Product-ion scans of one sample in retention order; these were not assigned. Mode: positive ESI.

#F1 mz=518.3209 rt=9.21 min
441.2943;999|516.3544;933|206.0470;899|481.1497;883|
190.0413;866|236.0878;866|381.3080;866|250.0931;832|
135.0136;799|276.0759;766

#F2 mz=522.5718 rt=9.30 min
270.3182;999|520.5803;896|490.9061;419|519.3264;382|
248.9041;375|332.9458;367|459.2742;367|340.1675;353|
396.0948;353|204.9053;345

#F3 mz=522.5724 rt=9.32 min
270.3152;999|380.8059;985|452.1963;876|520.5832;862|
507.3616;739|272.3298;698|401.7912;684|258.1059;671|
184.8931;602|518.3721;602

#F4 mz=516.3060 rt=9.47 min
274.0679;999|219.0473;384|185.1307;245|206.0428;218|
498.3209;191|275.0694;188|484.3104;182|470.8411;163|
316.1255;144|188.0332;133

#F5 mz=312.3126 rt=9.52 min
273.2955;999|269.0687;944|310.3122;926|256.2168;908|
245.1073;853|200.8602;835|235.1313;817|214.0593;781|
269.9542;708|271.9229;690

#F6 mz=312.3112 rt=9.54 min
271.2721;999|133.0712;805|235.1254;739|310.1407;662|
112.9824;623|197.0095;623|135.0459;584|227.0690;558|
246.1150;545|204.0663;519

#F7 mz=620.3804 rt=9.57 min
300.2623;999|550.9890;905|248.0269;886|279.0122;886|
533.3294;867|617.9485;848|555.3796;829|289.1691;811|
556.8157;754|221.1378;735

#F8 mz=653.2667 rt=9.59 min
549.2872;999|566.2892;788|465.2304;558|635.2849;430|
466.2370;427|421.2368;415|567.2906;391|593.2779;384|
521.2932;345|422.2473;340

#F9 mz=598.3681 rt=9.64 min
596.4196;999|259.0343;402|210.1206;375|595.3717;375|
463.9573;354|424.8195;347|582.4145;347|594.6633;347|
173.1732;326|309.1513;319

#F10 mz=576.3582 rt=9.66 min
574.4136;999|573.4030;962|221.1433;762|514.8991;700|
565.3898;700|119.0854;675|157.0817;662|287.1752;662|
227.9516;637|133.0873;587

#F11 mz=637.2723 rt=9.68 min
559.2687;999|619.2892;474|560.2735;299|549.2853;232|
587.2646;197|620.2924;196|503.2424;144|588.2717;138|
473.2321;136|422.2466;109

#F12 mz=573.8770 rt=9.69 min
565.9202;999|541.3650;950|492.0547;868|399.8200;851|
570.3423;720|244.9270;704|240.9009;672|565.3970;672|
193.1238;655|553.3311;655

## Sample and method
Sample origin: Cyanobacteria
MS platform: maXis
Preparation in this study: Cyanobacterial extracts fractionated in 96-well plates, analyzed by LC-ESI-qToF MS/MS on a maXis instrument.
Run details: method: LC-ESI-qToF MS/MS, maXis
Study: Cyanobacteria
Repository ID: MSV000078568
